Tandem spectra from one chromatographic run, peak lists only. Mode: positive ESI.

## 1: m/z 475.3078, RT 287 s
m/z: 475.3076, 473.3459, 133.0840, 472.7990, 177.1104, 221.1414, 464.3203, 472.2975, 89.0583, 85.0978
int: 999, 511, 39, 35, 23, 22, 22, 21, 17, 15

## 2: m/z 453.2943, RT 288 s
m/z: 453.2937, 133.0834, 177.1123, 89.0559, 442.3102, 450.7855, 85.0988, 450.2856, 318.1999, 451.3653
int: 999, 39, 29, 28, 24, 23, 17, 13, 11, 11

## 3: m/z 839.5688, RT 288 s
m/z: 839.5693, 836.6174, 835.6075, 707.4796, 819.6054
int: 999, 15, 11, 6, 6

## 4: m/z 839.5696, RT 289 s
m/z: 839.5685, 836.6226, 835.5977, 269.1393, 836.5003, 837.5626
int: 999, 11, 7, 7, 7, 5

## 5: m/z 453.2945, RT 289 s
m/z: 453.2932, 177.1128, 133.0854, 89.0560, 450.7825, 450.2813, 85.0963, 188.1095, 199.1260, 210.1199
int: 999, 50, 47, 44, 30, 21, 16, 15, 14, 12

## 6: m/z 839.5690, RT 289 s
m/z: 839.5712, 836.6192, 133.0852, 835.6298, 365.1368, 802.8403
int: 999, 12, 12, 6, 6, 6

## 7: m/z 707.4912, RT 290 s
m/z: 707.4915, 704.5334
int: 999, 5

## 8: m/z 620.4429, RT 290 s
m/z: 620.4423, 540.0078, 477.9879, 558.0156, 475.9939, 393.9697, 351.9571, 455.9876, 331.9507, 413.9792
int: 999, 133, 58, 32, 30, 29, 23, 18, 16, 16

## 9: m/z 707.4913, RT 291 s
m/z: 707.4908, 365.1376
int: 999, 6

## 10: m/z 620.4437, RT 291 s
m/z: 620.4429, 540.0065, 558.0171, 477.9909, 393.9711, 331.9546, 455.9892, 413.9778
int: 999, 103, 34, 33, 22, 20, 18, 16

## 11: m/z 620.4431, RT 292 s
m/z: 620.4434, 540.0070, 558.0147, 477.9910, 475.9916
int: 999, 53, 24, 23, 16

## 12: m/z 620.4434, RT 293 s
m/z: 620.4435, 540.0072, 477.9855, 393.9688, 558.0125, 415.9716, 455.9920
int: 999, 76, 26, 23, 20, 18, 17

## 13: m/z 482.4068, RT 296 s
m/z: 465.3775, 482.4043, 283.1776, 466.3767, 133.0818, 177.1074, 89.0556, 113.1349, 239.1464, 465.4211
int: 999, 265, 221, 155, 149, 133, 87, 86, 80, 75

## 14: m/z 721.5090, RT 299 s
m/z: 721.5071, 385.1810, 663.4551, 719.4870, 337.1056, 322.1932, 718.4501, 191.1827, 719.9626, 279.2064
int: 999, 40, 23, 18, 17, 16, 16, 14, 13, 13

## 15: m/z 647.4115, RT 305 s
m/z: 337.1069, 338.1154, 645.4574, 585.4117, 137.0700, 117.0944, 644.4454, 221.1887, 171.1136, 156.9829
int: 999, 140, 74, 44, 42, 37, 32, 29, 27, 26

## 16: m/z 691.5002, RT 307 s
m/z: 691.4948, 689.4776, 689.3636, 476.1632, 277.9590, 264.2687, 585.7064, 508.4102, 591.5643, 337.0863
int: 999, 145, 117, 108, 101, 92, 86, 83, 83, 80

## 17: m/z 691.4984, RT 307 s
m/z: 691.5009, 365.1406, 688.4475, 393.3540, 575.4250, 304.1790, 631.4180, 479.3326, 523.2724, 633.4232
int: 999, 74, 72, 62, 60, 52, 52, 50, 48, 48

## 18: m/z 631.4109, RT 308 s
m/z: 631.4139, 629.4448, 407.7889, 628.4808, 234.0871, 401.2737, 215.1432, 339.2003, 628.4250, 266.1620
int: 999, 177, 119, 86, 83, 83, 80, 80, 77, 75

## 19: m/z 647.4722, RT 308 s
m/z: 337.1049, 647.4713, 338.1094, 644.0137, 262.1838, 643.4391, 389.1687, 645.4413, 644.6055, 333.2281
int: 999, 412, 101, 40, 39, 39, 33, 33, 30, 29

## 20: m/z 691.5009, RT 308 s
m/z: 691.4969, 689.4679, 689.4223, 249.9950, 538.2550, 124.1161, 600.5469, 177.1130, 481.2397, 349.1966
int: 999, 67, 61, 57, 57, 54, 52, 43, 43, 42

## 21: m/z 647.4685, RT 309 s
m/z: 647.4669, 337.1064, 338.1029, 144.0852, 644.0157, 316.1930, 645.4352, 234.9888, 599.0615, 645.4951
int: 999, 975, 109, 57, 50, 41, 37, 35, 32, 32

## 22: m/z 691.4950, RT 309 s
m/z: 691.4960, 689.4512, 574.3387, 396.3676, 395.3724, 159.1113, 510.4140, 143.0785, 462.2069, 149.0393
int: 999, 124, 78, 72, 68, 64, 64, 60, 56, 52

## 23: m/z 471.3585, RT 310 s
m/z: 471.3600, 453.3376, 454.3377, 407.3310, 383.3247, 425.3346, 281.2224, 469.3387, 121.1066, 195.9440
int: 999, 491, 235, 153, 92, 87, 82, 79, 77, 74

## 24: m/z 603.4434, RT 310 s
m/z: 603.4446, 601.4128, 600.9482, 279.1205, 480.4904, 402.0960, 546.3642, 335.9938, 583.4230, 287.0830
int: 999, 113, 68, 56, 49, 46, 44, 42, 41, 39

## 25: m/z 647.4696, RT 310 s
m/z: 337.1062, 647.4677, 644.4318, 338.1078, 645.4606, 644.0087, 341.1162, 645.3734, 89.0624, 176.1134
int: 999, 912, 84, 71, 50, 41, 37, 37, 36, 33

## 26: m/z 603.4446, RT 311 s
m/z: 603.4413, 600.4294, 581.2607, 337.0972, 265.1419, 598.9523, 328.1610, 582.1379, 279.2317, 335.2260
int: 999, 37, 35, 33, 32, 32, 31, 31, 25, 25

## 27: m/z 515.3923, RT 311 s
m/z: 515.3901, 513.3445, 429.2699, 513.4466, 399.2196, 190.0544, 455.2581, 151.1454, 139.0601, 401.1863
int: 999, 58, 44, 40, 39, 35, 33, 31, 28, 28

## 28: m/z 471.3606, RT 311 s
m/z: 471.3639, 453.3307, 434.3476, 321.2787, 266.1683, 453.2493, 201.0404, 454.3384, 368.6940, 435.3867
int: 999, 86, 60, 44, 42, 42, 41, 40, 37, 37

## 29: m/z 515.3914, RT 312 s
m/z: 515.3903, 513.3672, 513.3198, 461.4051, 477.3244, 147.0799, 372.2717, 165.0909, 503.7492, 499.1663
int: 999, 115, 39, 31, 31, 29, 29, 28, 25, 23

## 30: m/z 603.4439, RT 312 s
m/z: 603.4437, 601.4061, 599.4252, 566.3361, 576.3546, 349.2010, 133.0840, 526.7998, 527.1543, 131.0688
int: 999, 138, 76, 73, 51, 49, 48, 48, 48, 44

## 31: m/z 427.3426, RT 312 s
m/z: 427.3400, 425.3580, 196.1798, 387.2414, 368.2745, 155.1043, 205.1648, 283.2830, 175.1432, 371.2159
int: 999, 78, 60, 60, 54, 52, 52, 50, 48, 48

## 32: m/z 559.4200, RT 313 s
m/z: 559.4153, 557.3489, 556.3931, 491.1699, 524.8519, 540.3373, 249.1499, 278.0796, 538.2432, 405.7098
int: 999, 138, 63, 39, 39, 38, 36, 34, 34, 32

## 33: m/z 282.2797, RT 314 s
m/z: 282.2815, 128.1050, 247.2492, 251.9010, 170.1523, 191.1852, 85.0224, 83.0825, 265.2659, 135.1232
int: 999, 149, 126, 121, 112, 98, 92, 89, 89, 80

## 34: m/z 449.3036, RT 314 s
m/z: 449.3050, 447.2429, 429.3635, 292.2438, 177.0919, 395.2891, 207.2311, 383.3867, 401.3306, 184.0781
int: 999, 93, 91, 74, 72, 72, 69, 57, 57, 55

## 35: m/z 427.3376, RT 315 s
m/z: 427.3430, 411.3533, 175.1114, 321.2668, 412.3574, 425.2061, 172.0752, 393.3809, 255.1766, 157.0935
int: 999, 304, 146, 101, 101, 92, 89, 86, 83, 81

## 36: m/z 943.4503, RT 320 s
m/z: 601.3104, 315.0985, 939.6158, 244.1733, 602.3113, 889.5633, 287.1078, 603.3129, 940.1286, 115.9671
int: 999, 205, 175, 150, 150, 116, 103, 103, 103, 99

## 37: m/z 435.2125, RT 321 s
m/z: 435.2126, 417.3290, 433.2564, 263.1015, 184.8894, 433.0614, 433.3230, 415.3551, 204.9752, 414.2541
int: 999, 156, 139, 113, 93, 86, 86, 83, 80, 80

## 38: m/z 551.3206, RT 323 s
m/z: 551.3223, 549.3705, 337.1040, 436.2865, 438.1877, 548.3583, 477.2473, 207.0284, 223.0944, 241.0993
int: 999, 65, 52, 42, 41, 41, 40, 36, 36, 36

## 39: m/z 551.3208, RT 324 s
m/z: 551.3217, 549.3795, 191.1025, 449.2576, 549.2953, 477.2404, 193.1140, 515.4149, 313.1923, 393.2169
int: 999, 61, 33, 31, 31, 30, 28, 26, 26, 25

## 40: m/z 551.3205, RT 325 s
m/z: 551.3167, 549.3784, 549.2987, 337.1024, 527.9064, 253.1090, 263.0624, 439.8110, 495.3716, 548.9651
int: 999, 233, 93, 68, 55, 53, 53, 51, 51, 51

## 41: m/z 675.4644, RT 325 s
m/z: 365.1364, 675.4661, 337.1058, 673.4572, 366.1411, 301.2208, 265.0691, 638.9332, 392.3430, 617.3404
int: 999, 413, 401, 119, 110, 57, 52, 52, 47, 47

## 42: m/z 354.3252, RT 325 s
m/z: 331.3030, 354.3207, 332.3115, 83.0794, 167.1422, 75.0179, 189.1281, 99.1133, 141.1540, 321.3210
int: 999, 714, 218, 114, 109, 95, 81, 78, 75, 75

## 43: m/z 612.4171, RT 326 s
m/z: 612.4141, 371.1040, 283.2594, 279.2267, 559.1303, 610.3544, 90.9842, 429.3695, 395.3572, 309.1347
int: 999, 179, 144, 126, 114, 111, 100, 94, 91, 88

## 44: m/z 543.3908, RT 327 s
m/z: 543.3885, 540.3843, 524.9134, 541.8444, 205.1939, 337.1057, 83.0742, 368.7676, 239.1097, 539.8759
int: 999, 190, 107, 90, 69, 69, 66, 66, 62, 62

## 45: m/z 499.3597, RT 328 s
m/z: 499.3621, 497.3246, 497.2868, 497.3990, 441.2278, 105.0327, 490.3799, 497.2543, 407.0707, 416.3234
int: 999, 209, 104, 96, 73, 71, 71, 71, 65, 61

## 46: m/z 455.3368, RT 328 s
m/z: 455.3386, 150.0593, 419.3423, 294.1818, 452.3229, 259.2053, 437.3300, 143.0704, 123.1146, 359.1592
int: 999, 64, 45, 40, 39, 38, 38, 36, 34, 34

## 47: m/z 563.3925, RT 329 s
m/z: 207.1348, 563.3908, 298.1379, 267.1549, 560.4263, 251.1279, 249.1452, 207.1030, 561.4222, 208.1389
int: 999, 545, 400, 300, 282, 280, 268, 179, 152, 145

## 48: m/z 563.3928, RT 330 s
m/z: 207.1349, 563.3912, 267.1557, 266.1477, 298.1342, 165.0887, 560.4240, 409.2473, 251.1236, 249.1118
int: 999, 746, 537, 250, 222, 204, 170, 147, 145, 132

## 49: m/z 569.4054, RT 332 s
m/z: 569.4017, 567.3736, 566.3995, 208.1324, 288.8459, 366.1720, 326.8882, 566.6046, 267.1322, 367.1459
int: 999, 140, 101, 82, 82, 75, 65, 65, 63, 63

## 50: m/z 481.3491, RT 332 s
m/z: 481.3501, 479.2943, 443.3377, 478.3860, 341.2142, 337.1008, 343.0202, 479.2242, 273.2616, 253.9188
int: 999, 89, 61, 59, 57, 56, 56, 56, 54, 50

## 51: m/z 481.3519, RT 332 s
m/z: 481.3506, 439.3249, 279.2415, 148.1229, 443.3534, 112.1198, 310.3281, 478.3666, 347.2712, 386.7061
int: 999, 88, 85, 80, 80, 77, 77, 71, 69, 69

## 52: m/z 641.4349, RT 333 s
m/z: 641.4320, 204.1540, 118.0873, 310.2827, 587.2162, 639.3736, 391.3058, 410.2794, 199.0398, 249.1899
int: 999, 92, 84, 81, 81, 81, 76, 73, 68, 68

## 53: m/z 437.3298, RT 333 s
m/z: 437.3295, 435.3296, 325.2707, 435.2794, 196.9837, 166.0931, 85.0982, 423.3306, 358.9714, 380.1616
int: 999, 194, 150, 130, 115, 102, 89, 86, 83, 80

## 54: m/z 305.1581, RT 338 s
m/z: 305.1562, 164.9014, 167.9948, 300.8981, 163.0252, 207.1738, 271.0832, 303.1210, 295.1815, 217.0722
int: 999, 74, 67, 52, 50, 50, 50, 50, 45, 42

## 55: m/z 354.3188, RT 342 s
m/z: 331.3047, 349.3115, 354.3204, 313.3009, 332.3091, 131.0838, 333.3069, 130.0651, 76.9943, 99.0617
int: 999, 211, 184, 145, 133, 124, 112, 103, 97, 94

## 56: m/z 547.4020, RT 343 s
m/z: 207.1025, 282.1439, 545.3973, 337.2344, 393.2680, 494.0186, 251.1182, 337.1079, 313.2962, 157.0977
int: 999, 516, 391, 375, 316, 300, 291, 266, 258, 250

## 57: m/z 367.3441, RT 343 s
m/z: 365.1359, 159.1189, 255.2248, 219.2014, 243.0970, 302.9562, 213.1677, 173.1275, 199.1483, 131.0865
int: 999, 40, 31, 30, 30, 30, 28, 25, 25, 24

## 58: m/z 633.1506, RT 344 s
m/z: 633.1509, 373.1048, 371.0978, 356.0712, 357.0676, 630.4555, 299.0653, 374.1045, 225.0592, 431.0851
int: 999, 54, 49, 36, 36, 30, 27, 26, 25, 25

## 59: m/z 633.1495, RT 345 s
m/z: 633.1481, 373.0939, 357.0682, 372.0997, 630.4597, 223.0605, 224.0619, 631.2168, 315.2506, 297.0811
int: 999, 103, 81, 70, 68, 67, 57, 46, 44, 41

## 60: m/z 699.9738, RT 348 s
m/z: 699.9820, 337.1041, 379.3034, 299.1599, 285.1681, 337.2083, 468.8189, 667.8006, 231.1764, 387.1275
int: 999, 220, 121, 114, 110, 110, 110, 110, 96, 96

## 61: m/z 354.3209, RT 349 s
m/z: 331.3078, 354.3160, 313.2923, 331.6697, 81.0657, 295.2772, 332.3111, 331.3768, 77.0029, 159.1108
int: 999, 450, 252, 123, 108, 105, 103, 90, 80, 77

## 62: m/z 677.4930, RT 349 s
m/z: 365.1376, 337.1064, 366.1390, 137.1053, 338.1048, 175.1363, 166.1299, 677.4945, 117.0905, 233.1371
int: 999, 355, 234, 118, 86, 61, 54, 48, 47, 43

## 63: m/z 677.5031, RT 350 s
m/z: 365.1377, 337.1058, 366.1414, 338.1081, 166.1274, 175.1331, 137.1041, 262.1979, 108.0845, 365.0862
int: 999, 432, 270, 162, 60, 56, 50, 43, 39, 34

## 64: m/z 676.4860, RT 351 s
m/z: 365.1375, 337.1044, 366.1395, 338.1003, 137.1051, 673.5063, 101.0920, 367.1369, 508.4378, 117.0854
int: 999, 469, 101, 85, 78, 76, 64, 51, 51, 47

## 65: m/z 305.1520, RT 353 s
m/z: 145.0486, 140.9792, 105.0597, 280.9044, 245.1047, 115.9651, 232.7936, 229.0001, 296.0230, 280.8524
int: 999, 787, 757, 727, 696, 636, 636, 575, 545, 515

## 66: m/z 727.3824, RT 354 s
m/z: 337.1053, 338.1056, 413.2707, 724.4712, 724.9669, 233.1745, 339.1141, 195.8043
int: 999, 170, 97, 57, 56, 30, 23, 22

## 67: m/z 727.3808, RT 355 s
m/z: 337.1055, 338.1085, 175.1320, 224.1715, 108.0854, 413.2651, 723.5370, 435.2887, 418.2960, 685.9029
int: 999, 144, 70, 67, 51, 50, 45, 43, 41, 39

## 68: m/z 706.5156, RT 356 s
m/z: 365.1380, 233.1796, 146.1102, 337.1021, 117.0909, 204.1610, 291.2135, 393.3022, 157.1185, 262.1991
int: 999, 285, 276, 258, 210, 135, 135, 132, 129, 129

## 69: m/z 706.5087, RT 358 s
m/z: 365.1400, 233.1768, 175.1310, 366.1320, 195.1565, 204.1573, 262.1970, 291.2141, 87.0423, 193.1749
int: 999, 357, 336, 129, 110, 105, 94, 91, 89, 86

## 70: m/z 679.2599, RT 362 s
m/z: 365.1354, 337.1078, 366.1406, 338.1059, 367.1479, 115.0736, 379.2270, 677.4474, 128.0625, 261.1356
int: 999, 466, 165, 73, 40, 35, 28, 26, 24, 24

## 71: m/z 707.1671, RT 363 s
m/z: 707.1652, 365.1375, 366.1408, 371.0992, 372.1022, 374.0993, 355.0725, 447.1142, 297.0833, 285.0017
int: 999, 645, 163, 134, 113, 99, 91, 91, 88, 85

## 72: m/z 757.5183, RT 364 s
m/z: 757.5217, 157.1214, 755.5767, 337.1058, 582.2219, 217.1219, 317.1085, 499.0578, 175.1197, 365.1447
int: 999, 147, 144, 134, 121, 102, 102, 98, 95, 95

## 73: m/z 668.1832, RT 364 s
m/z: 429.0883, 359.0288, 431.0908, 355.0736, 341.0205, 430.0870, 239.0980, 225.0417, 285.0115, 299.0627
int: 999, 659, 590, 491, 469, 431, 406, 384, 298, 285

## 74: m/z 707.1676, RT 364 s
m/z: 707.1696, 365.1386, 356.0759, 366.1373, 357.0731, 373.1046, 223.0598, 371.0984, 299.0630, 372.1093
int: 999, 180, 77, 77, 72, 72, 72, 63, 61, 59

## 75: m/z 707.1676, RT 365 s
m/z: 707.1663, 365.1362, 372.0997, 366.1304, 447.1369, 227.0450, 431.0844, 373.0990, 375.0924, 299.0649
int: 999, 350, 193, 142, 109, 101, 99, 97, 88, 84

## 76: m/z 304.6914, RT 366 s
m/z: 171.9764, 293.1874, 139.9867, 303.0995, 293.6803, 85.0961, 173.0981, 130.0715, 148.9616, 205.1983
int: 999, 566, 339, 327, 302, 283, 258, 245, 239, 232

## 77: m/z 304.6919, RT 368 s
m/z: 171.9760, 139.9837, 293.6819, 293.1767, 199.1381, 214.1329, 294.1323, 279.9022, 150.9542, 268.9013
int: 999, 678, 678, 666, 407, 382, 370, 358, 345, 321

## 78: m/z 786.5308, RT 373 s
m/z: 786.5359, 365.1453, 783.5793, 784.5643, 783.8629, 401.0251, 783.5358, 305.8813, 161.0977, 615.4230
int: 999, 242, 171, 136, 118, 109, 109, 100, 94, 88

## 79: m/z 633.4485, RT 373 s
m/z: 633.4484, 283.2622, 337.1090, 377.3347, 377.1877, 598.1045, 266.7999, 604.4185, 406.3487, 599.4142
int: 999, 206, 200, 111, 108, 98, 95, 85, 79, 79

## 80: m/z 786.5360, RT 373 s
m/z: 786.5391, 783.5313, 388.2795, 783.9152, 117.0880, 143.9809, 377.0905, 302.2084, 338.1082, 778.6544
int: 999, 158, 139, 123, 117, 117, 104, 101, 95, 91

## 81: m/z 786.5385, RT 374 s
m/z: 786.5477, 365.1366, 783.8746, 784.5578, 783.5991, 366.1389, 506.3246, 783.8358, 784.2172, 81.0269
int: 999, 270, 264, 163, 133, 125, 122, 119, 110, 98

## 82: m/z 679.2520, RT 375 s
m/z: 365.1379, 337.1041, 366.1360, 338.1131, 190.9016, 325.2241, 367.1427, 554.3752, 286.8589, 305.8704
int: 999, 370, 252, 74, 61, 52, 52, 40, 38, 38

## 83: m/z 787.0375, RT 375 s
m/z: 787.0463, 785.5292, 783.5363, 783.8671, 337.1100, 307.1863, 690.5942, 698.9610, 448.0946, 784.5903
int: 999, 548, 222, 177, 173, 128, 113, 109, 101, 101

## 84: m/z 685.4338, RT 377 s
m/z: 685.4346, 337.1138, 190.9003, 200.0239, 340.0984, 166.1288, 207.1013, 517.0685, 83.0818, 159.1462
int: 999, 104, 91, 75, 69, 66, 64, 64, 62, 62

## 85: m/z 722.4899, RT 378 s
m/z: 663.4503, 664.4587, 551.3285, 607.3915, 685.4413, 495.2669, 665.4639, 608.3903, 439.2026, 552.3376
int: 999, 684, 500, 433, 331, 246, 230, 190, 121, 119

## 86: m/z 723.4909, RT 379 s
m/z: 663.4539, 664.4562, 685.4357, 607.3924, 551.3282, 608.3956, 495.2656, 686.4362, 496.2692, 175.1310
int: 999, 543, 502, 464, 364, 265, 245, 124, 94, 79

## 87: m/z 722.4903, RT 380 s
m/z: 663.4534, 664.4559, 607.3899, 551.3333, 685.4308, 495.2684, 608.3928, 665.4621, 552.3312, 439.2027
int: 999, 397, 365, 293, 281, 226, 225, 146, 134, 91

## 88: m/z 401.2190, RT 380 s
m/z: 352.6804, 368.0058, 353.1785, 368.9944, 399.3130, 389.7125, 353.6872, 378.9997, 354.1765, 378.0007
int: 999, 418, 352, 327, 292, 207, 192, 160, 151, 135

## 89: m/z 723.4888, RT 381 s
m/z: 663.4550, 664.4583, 607.3920, 685.4349, 551.3267, 495.2691, 665.4548, 686.4374, 608.3971, 439.1966
int: 999, 526, 367, 310, 249, 159, 115, 115, 100, 64

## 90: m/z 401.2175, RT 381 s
m/z: 352.6810, 399.3115, 354.1802, 353.6792, 353.1800, 117.9537, 337.9800, 115.9615, 357.0012, 367.9933
int: 999, 435, 351, 212, 147, 139, 136, 134, 115, 110

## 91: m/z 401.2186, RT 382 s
m/z: 352.6782, 378.0035, 367.9986, 353.1818, 353.6757, 399.3076, 354.1807, 390.7115, 115.9601, 163.0742
int: 999, 559, 340, 318, 318, 253, 174, 174, 171, 167

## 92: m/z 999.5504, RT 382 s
m/z: 337.1042, 338.1115, 685.4355, 686.4350, 175.1287, 233.1732, 217.1713, 273.2363, 367.2634, 117.0918
int: 999, 209, 204, 91, 56, 35, 28, 27, 24, 23

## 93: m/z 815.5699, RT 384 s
m/z: 223.0617, 813.0828, 184.0824, 660.0825, 325.2201, 154.0955, 604.7471, 663.4595, 749.0970, 152.0733
int: 999, 799, 754, 710, 688, 644, 644, 644, 644, 621

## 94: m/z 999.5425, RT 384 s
m/z: 337.1055, 685.4310, 338.1085, 686.4413, 338.0704, 195.1405, 339.1094, 300.2233, 195.8702, 262.2046
int: 999, 214, 145, 83, 46, 30, 28, 27, 26, 26

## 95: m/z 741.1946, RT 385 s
m/z: 299.0620, 503.1072, 429.0927, 300.0677, 301.0609, 355.0742, 431.0873, 504.1083, 239.0962, 359.0322
int: 999, 429, 402, 235, 235, 231, 230, 211, 210, 203

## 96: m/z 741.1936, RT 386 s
m/z: 299.0608, 503.1096, 429.0890, 504.1060, 359.0255, 239.0926, 355.0711, 505.1101, 300.0617, 281.0503
int: 999, 668, 514, 367, 361, 331, 288, 246, 237, 233

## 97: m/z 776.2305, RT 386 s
m/z: 371.1022, 355.0722, 445.1272, 359.0251, 281.0503, 299.0609, 356.0655, 223.0610, 361.0292, 372.1109
int: 999, 761, 350, 271, 251, 233, 222, 217, 199, 186

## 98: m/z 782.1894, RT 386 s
m/z: 782.1912, 447.1180, 373.1161, 223.0643, 371.0997, 283.0330, 337.1082, 124.0836, 359.0642, 446.1167
int: 999, 239, 224, 217, 213, 184, 180, 162, 154, 154

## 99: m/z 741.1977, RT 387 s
m/z: 299.0639, 503.1077, 429.0894, 300.0627, 504.1124, 355.0746, 505.1098, 281.0504, 415.0340, 416.0356
int: 999, 616, 535, 334, 309, 230, 216, 214, 184, 169

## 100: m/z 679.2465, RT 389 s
m/z: 365.1373, 337.1052, 366.1413, 338.1049, 367.1455, 215.1412, 243.0958, 337.0695, 496.8304, 525.8479
int: 999, 397, 302, 120, 65, 63, 46, 46, 42, 38

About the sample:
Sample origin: Homo sapiens
Mass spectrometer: maXis
Clinical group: healthy
Material: feces
Title: DrugMetabolism
Tags: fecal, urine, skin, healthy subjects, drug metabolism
